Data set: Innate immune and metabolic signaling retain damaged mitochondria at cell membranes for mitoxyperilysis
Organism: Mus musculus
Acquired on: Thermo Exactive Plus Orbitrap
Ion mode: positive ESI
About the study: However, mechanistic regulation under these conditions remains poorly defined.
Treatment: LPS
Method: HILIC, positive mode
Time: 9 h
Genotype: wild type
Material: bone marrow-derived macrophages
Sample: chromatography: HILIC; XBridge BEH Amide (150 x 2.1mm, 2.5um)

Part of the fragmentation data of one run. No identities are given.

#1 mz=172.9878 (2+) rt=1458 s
59.049 | 4; 69.961 | 6; 72.937 | 7; 90.948 | 21; 95.086 | 4; 108.958 | 6; 113.951 | 4; 128.998 | 4; 130.977 | 21; 131.961 | 78; 145.101 | 4; 148.988 | 10; 149.940 | 8; 149.972 | 100; 154.977 | 22; 167.972 | 8; 167.982 | 5; 172.988 | 27

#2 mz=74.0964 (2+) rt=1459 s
56.050 | 6; 57.034 | 7; 74.096 | 100

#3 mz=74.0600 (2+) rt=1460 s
56.050 | 20; 57.034 | 20; 74.060 | 100

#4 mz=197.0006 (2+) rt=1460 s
70.958 | 11; 81.070 | 5; 88.968 | 7; 95.086 | 9; 109.101 | 6; 111.984 | 77; 113.964 | 5; 123.081 | 3; 129.995 | 24; 132.958 | 67; 133.101 | 6; 137.096 | 9; 150.969 | 100; 155.086 | 5; 155.974 | 82; 168.980 | 3; 172.953 | 6; 173.985 | 77

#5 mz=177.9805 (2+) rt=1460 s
59.930 | 6; 77.941 | 3; 88.021 | 10; 95.951 | 6; 100.957 | 3; 118.967 | 100; 131.975 | 3; 133.991 | 28; 135.970 | 78; 136.954 | 17; 136.978 | 9; 153.981 | 41; 154.965 | 46; 159.970 | 13; 172.975 | 6; 177.981 | 49; 195.991 | 10

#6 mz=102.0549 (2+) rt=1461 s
56.050 | 100; 57.070 | 13; 58.065 | 3; 58.074 | 15; 59.061 | 2; 60.045 | 19; 60.081 | 15; 74.024 | 2; 74.060 | 10; 74.096 | 3; 84.044 | 37; 84.081 | 3; 85.028 | 3; 102.055 | 25

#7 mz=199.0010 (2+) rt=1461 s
55.055 | 5; 69.070 | 30; 74.096 | 12; 81.070 | 6; 83.085 | 5; 93.070 | 5; 95.086 | 4; 100.076 | 5; 107.086 | 6; 111.117 | 16; 116.972 | 84; 121.101 | 5; 123.117 | 4; 131.995 | 36; 134.959 | 8; 152.969 | 28; 157.975 | 23; 175.985 | 100

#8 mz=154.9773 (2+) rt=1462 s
55.055 | 2; 67.054 | 9; 69.961 | 12; 71.940 | 3; 81.070 | 3; 95.086 | 2; 109.065 | 2; 109.101 | 6; 113.951 | 5; 131.961 | 85; 149.972 | 100; 154.977 | 3; 167.982 | 6; 172.988 | 3

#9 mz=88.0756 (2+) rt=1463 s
53.039 | 1; 56.050 | 1; 60.045 | 2; 70.065 | 31; 71.049 | 3; 71.069 | 2; 72.998 | 4; 74.938 | 1; 88.076 | 100; 97.010 | 2

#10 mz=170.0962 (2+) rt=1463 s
92.049 | 8; 93.057 | 7; 111.092 | 4; 124.087 | 1; 145.967 | 3; 146.974 | 1; 152.071 | 1; 163.977 | 3; 170.096 | 100

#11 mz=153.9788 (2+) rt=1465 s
68.963 | 28; 70.942 | 8; 86.973 | 12; 88.952 | 5; 91.623 | 2; 94.967 | 3; 109.989 | 35; 112.952 | 2; 128.000 | 10; 130.963 | 87; 148.974 | 100; 153.979 | 10; 171.990 | 7

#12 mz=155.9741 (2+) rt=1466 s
70.958 | 33; 72.937 | 9; 88.968 | 4; 90.948 | 3; 111.984 | 32; 114.947 | 2; 129.995 | 5; 132.958 | 100; 150.969 | 58; 155.974 | 9; 173.985 | 4

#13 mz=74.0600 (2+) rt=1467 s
56.050 | 16; 57.034 | 20; 74.060 | 100

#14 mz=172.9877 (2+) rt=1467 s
69.961 | 6; 72.937 | 8; 90.948 | 24; 95.085 | 4; 108.958 | 3; 113.951 | 4; 130.977 | 21; 131.930 | 4; 131.961 | 91; 148.988 | 11; 149.940 | 8; 149.962 | 13; 149.972 | 100; 154.977 | 24; 167.971 | 9; 167.982 | 7; 172.988 | 23; 190.998 | 6

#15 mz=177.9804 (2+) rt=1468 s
59.930 | 6; 77.941 | 3; 88.021 | 10; 95.951 | 4; 100.957 | 3; 116.972 | 3; 118.967 | 100; 131.975 | 3; 133.991 | 31; 135.970 | 82; 136.954 | 12; 136.978 | 10; 153.981 | 42; 154.965 | 46; 159.970 | 12; 172.975 | 8; 177.981 | 51; 195.991 | 8

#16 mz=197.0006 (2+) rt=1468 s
69.070 | 4; 70.958 | 11; 72.937 | 3; 81.070 | 3; 88.968 | 4; 93.070 | 4; 95.085 | 11; 109.101 | 4; 111.984 | 68; 114.948 | 3; 123.080 | 8; 129.995 | 26; 132.958 | 67; 137.096 | 10; 150.969 | 100; 155.974 | 95; 172.952 | 3; 173.985 | 73

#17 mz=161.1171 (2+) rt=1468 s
57.070 | 7; 59.930 | 9; 72.081 | 6; 87.044 | 100; 101.008 | 6; 105.070 | 41; 115.054 | 7; 117.070 | 6; 118.967 | 68; 119.019 | 53; 119.085 | 29; 119.967 | 92; 119.972 | 47; 133.065 | 81; 133.101 | 29; 134.991 | 9; 154.965 | 24; 155.964 | 36

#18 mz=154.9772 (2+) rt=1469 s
67.054 | 9; 69.961 | 11; 71.940 | 2; 95.085 | 2; 109.065 | 3; 109.101 | 5; 113.951 | 3; 131.961 | 76; 149.972 | 100; 154.977 | 3; 167.982 | 7; 172.988 | 3

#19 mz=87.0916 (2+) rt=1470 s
53.039 | 2; 58.065 | 2; 59.049 | 6; 59.061 | 5; 69.034 | 2; 70.065 | 64; 72.937 | 6; 87.092 | 100; 90.948 | 6

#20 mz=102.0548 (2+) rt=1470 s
56.050 | 100; 57.070 | 14; 58.065 | 3; 58.074 | 15; 60.045 | 16; 60.081 | 12; 74.060 | 9; 84.044 | 33; 84.081 | 3; 85.028 | 4; 102.055 | 23

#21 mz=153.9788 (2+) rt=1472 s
68.963 | 27; 70.942 | 8; 76.957 | 2; 86.973 | 11; 88.952 | 6; 94.967 | 4; 109.989 | 40; 112.952 | 2; 128.000 | 9; 130.963 | 94; 135.970 | 2; 148.974 | 100; 153.979 | 13; 166.984 | 4; 171.990 | 9

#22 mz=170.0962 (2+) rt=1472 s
72.081 | 1; 92.049 | 9; 93.057 | 9; 111.092 | 3; 124.087 | 2; 145.967 | 2; 146.974 | 1; 163.977 | 3; 170.096 | 100

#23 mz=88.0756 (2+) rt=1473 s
60.045 | 3; 70.065 | 32; 71.049 | 2; 71.069 | 2; 72.998 | 3; 88.076 | 100; 97.010 | 1

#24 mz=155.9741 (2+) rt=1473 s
70.958 | 32; 72.937 | 7; 88.968 | 5; 90.948 | 3; 111.984 | 33; 114.948 | 3; 129.995 | 5; 132.958 | 100; 150.969 | 61; 155.974 | 9; 173.985 | 5

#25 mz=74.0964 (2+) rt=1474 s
56.050 | 7; 57.034 | 8; 74.096 | 100

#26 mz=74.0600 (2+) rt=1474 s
56.050 | 17; 57.034 | 22; 74.060 | 100

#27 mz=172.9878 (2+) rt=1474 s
59.049 | 3; 69.961 | 9; 72.937 | 5; 90.948 | 20; 95.086 | 4; 108.958 | 3; 113.951 | 4; 128.998 | 4; 130.977 | 24; 131.961 | 80; 148.988 | 11; 149.940 | 7; 149.972 | 100; 154.977 | 20; 167.972 | 6; 167.983 | 8; 172.988 | 26; 190.999 | 6

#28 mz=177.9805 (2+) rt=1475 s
59.930 | 5; 77.941 | 4; 88.022 | 9; 95.951 | 5; 100.957 | 3; 118.967 | 100; 133.991 | 33; 135.970 | 94; 136.954 | 16; 136.978 | 9; 153.981 | 54; 154.965 | 46; 159.970 | 14; 172.975 | 8; 177.981 | 53; 195.991 | 8

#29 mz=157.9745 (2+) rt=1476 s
57.935 | 7; 75.945 | 4; 93.956 | 6; 98.961 | 3; 98.975 | 9; 116.972 | 100; 131.995 | 9; 134.959 | 12; 134.997 | 3; 152.969 | 36; 170.980 | 5; 175.985 | 4

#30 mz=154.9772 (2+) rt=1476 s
67.054 | 10; 69.961 | 12; 71.940 | 3; 81.070 | 3; 95.086 | 2; 109.065 | 2; 109.101 | 6; 110.988 | 2; 113.951 | 4; 131.961 | 88; 149.972 | 100; 154.977 | 4; 167.982 | 5; 172.988 | 3

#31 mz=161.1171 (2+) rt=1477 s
57.070 | 8; 72.081 | 9; 81.070 | 7; 87.044 | 100; 95.951 | 8; 96.995 | 5; 105.070 | 23; 118.967 | 48; 119.019 | 46; 119.086 | 36; 119.964 | 9; 119.967 | 64; 119.972 | 35; 133.065 | 80; 133.101 | 28; 137.030 | 19; 154.965 | 25; 155.964 | 32

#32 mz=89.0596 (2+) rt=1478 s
51.359 | 2; 52.480 | 2; 58.029 | 5; 61.727 | 3; 65.033 | 2; 68.365 | 3; 71.069 | 3; 72.044 | 13; 72.081 | 13; 81.526 | 2; 89.060 | 100; 91.393 | 3; 91.647 | 3; 95.433 | 3

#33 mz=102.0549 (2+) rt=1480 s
56.050 | 100; 57.070 | 12; 58.065 | 4; 58.074 | 16; 60.045 | 14; 60.081 | 15; 74.024 | 2; 74.060 | 8; 84.044 | 33; 84.081 | 4; 85.028 | 3; 102.055 | 22

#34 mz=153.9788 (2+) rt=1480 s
68.963 | 25; 70.942 | 7; 86.973 | 10; 88.952 | 5; 94.967 | 3; 109.989 | 31; 112.952 | 3; 128.000 | 10; 130.963 | 76; 148.974 | 100; 153.979 | 10; 166.984 | 3; 171.990 | 7

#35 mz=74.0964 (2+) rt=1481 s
56.050 | 5; 57.034 | 8; 74.096 | 100

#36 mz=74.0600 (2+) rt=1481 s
56.050 | 19; 57.034 | 22; 74.060 | 100; 91.621 | 2

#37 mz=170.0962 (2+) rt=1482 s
92.049 | 8; 93.057 | 7; 111.092 | 3; 124.087 | 2; 145.967 | 2; 163.977 | 3; 170.096 | 100

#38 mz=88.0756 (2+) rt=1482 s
57.935 | 1; 60.045 | 3; 70.065 | 31; 71.049 | 2; 71.069 | 2; 72.998 | 3; 74.938 | 1; 88.076 | 100; 97.010 | 1

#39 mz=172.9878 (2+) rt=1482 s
59.049 | 3; 69.961 | 7; 72.937 | 6; 90.948 | 19; 95.086 | 4; 108.958 | 4; 113.951 | 4; 130.977 | 22; 131.961 | 80; 145.101 | 3; 148.988 | 12; 149.941 | 5; 149.972 | 100; 154.977 | 23; 167.972 | 5; 167.982 | 6; 172.988 | 23; 190.999 | 4

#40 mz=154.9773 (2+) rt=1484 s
67.054 | 9; 69.961 | 10; 71.940 | 3; 109.065 | 3; 109.101 | 5; 113.951 | 3; 131.961 | 81; 149.972 | 100; 154.977 | 3; 167.982 | 7; 172.988 | 3

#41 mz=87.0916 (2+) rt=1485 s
59.049 | 7; 59.061 | 4; 70.065 | 62; 72.937 | 4; 87.092 | 100; 90.948 | 3

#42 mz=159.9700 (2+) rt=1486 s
59.930 | 8; 77.941 | 5; 95.951 | 7; 100.957 | 4; 116.972 | 2; 118.967 | 100; 133.991 | 8; 136.954 | 12; 154.965 | 39; 172.975 | 6; 177.981 | 5

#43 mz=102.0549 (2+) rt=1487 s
55.055 | 3; 56.050 | 100; 57.070 | 14; 58.065 | 4; 58.074 | 17; 60.045 | 19; 60.081 | 17; 74.024 | 2; 74.060 | 9; 74.096 | 3; 84.044 | 39; 84.081 | 4; 85.029 | 4; 102.055 | 27

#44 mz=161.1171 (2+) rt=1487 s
57.070 | 16; 59.049 | 6; 59.930 | 4; 87.044 | 100; 101.008 | 6; 105.070 | 21; 118.967 | 47; 119.019 | 32; 119.086 | 26; 119.967 | 74; 119.971 | 27; 133.065 | 69; 133.101 | 27; 137.030 | 8; 137.954 | 5; 144.101 | 5; 154.965 | 15; 155.965 | 21

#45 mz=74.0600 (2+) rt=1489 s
56.050 | 16; 57.034 | 22; 74.060 | 100; 91.622 | 2

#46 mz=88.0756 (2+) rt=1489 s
56.050 | 1; 60.045 | 3; 70.065 | 33; 71.049 | 2; 71.069 | 2; 72.998 | 4; 88.076 | 100; 97.009 | 1

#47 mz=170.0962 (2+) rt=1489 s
92.049 | 9; 93.057 | 9; 110.068 | 1; 111.092 | 4; 124.087 | 1; 145.966 | 1; 163.977 | 2; 170.096 | 100

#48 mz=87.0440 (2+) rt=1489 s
59.049 | 13; 59.061 | 7; 69.034 | 4; 70.065 | 100; 72.937 | 4; 87.044 | 63; 90.948 | 5; 91.621 | 3

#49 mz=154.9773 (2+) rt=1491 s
67.054 | 10; 69.961 | 11; 71.940 | 2; 81.070 | 3; 95.086 | 3; 109.065 | 3; 109.101 | 6; 113.951 | 3; 131.961 | 81; 149.972 | 100; 154.977 | 3; 167.982 | 6; 172.988 | 3

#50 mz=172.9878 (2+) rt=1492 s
69.961 | 7; 72.937 | 6; 90.948 | 19; 95.085 | 4; 108.958 | 3; 113.951 | 4; 113.964 | 3; 130.977 | 24; 131.961 | 77; 145.101 | 3; 148.988 | 11; 149.940 | 4; 149.972 | 100; 154.977 | 22; 167.972 | 6; 167.983 | 5; 172.988 | 24; 190.998 | 6

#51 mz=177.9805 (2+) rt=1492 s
59.930 | 4; 77.941 | 5; 88.022 | 13; 95.951 | 5; 100.957 | 4; 116.972 | 3; 118.967 | 100; 133.991 | 31; 135.970 | 90; 136.954 | 13; 136.978 | 11; 153.981 | 41; 154.965 | 54; 159.970 | 13; 172.975 | 6; 177.981 | 46; 195.991 | 7

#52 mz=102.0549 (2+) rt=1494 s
55.055 | 2; 56.050 | 100; 57.070 | 13; 58.065 | 3; 58.074 | 17; 60.045 | 17; 60.081 | 12; 74.060 | 10; 74.096 | 3; 84.044 | 36; 84.081 | 4; 85.028 | 4; 85.065 | 2; 102.055 | 25

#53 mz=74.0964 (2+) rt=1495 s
56.050 | 6; 57.034 | 9; 74.096 | 100

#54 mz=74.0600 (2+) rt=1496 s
56.050 | 15; 57.034 | 23; 74.060 | 100

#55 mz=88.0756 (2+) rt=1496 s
56.050 | 1; 60.045 | 3; 70.065 | 33; 71.049 | 3; 71.069 | 1; 72.998 | 4; 88.076 | 100; 92.948 | 1; 97.010 | 1

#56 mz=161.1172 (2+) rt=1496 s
57.070 | 9; 72.081 | 15; 87.044 | 100; 91.054 | 7; 91.622 | 8; 101.009 | 6; 105.070 | 28; 118.967 | 35; 119.019 | 33; 119.086 | 28; 119.967 | 69; 119.971 | 22; 133.065 | 70; 133.101 | 23; 137.030 | 19; 154.965 | 26; 155.965 | 17; 178.984 | 5

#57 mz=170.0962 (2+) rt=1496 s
92.049 | 9; 93.057 | 7; 111.092 | 3; 124.087 | 1; 145.967 | 1; 163.977 | 2; 170.096 | 100

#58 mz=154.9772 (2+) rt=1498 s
67.054 | 13; 69.961 | 11; 71.940 | 2; 81.070 | 4; 95.086 | 3; 109.065 | 4; 109.101 | 6; 113.951 | 4; 131.961 | 81; 149.972 | 100; 154.977 | 3; 167.983 | 6; 172.988 | 3

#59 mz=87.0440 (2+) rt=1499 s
59.049 | 13; 59.061 | 8; 69.034 | 4; 70.065 | 100; 72.937 | 5; 87.044 | 68; 90.948 | 5

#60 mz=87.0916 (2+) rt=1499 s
59.049 | 7; 59.061 | 4; 69.034 | 2; 70.065 | 63; 72.937 | 3; 87.092 | 100; 90.948 | 3
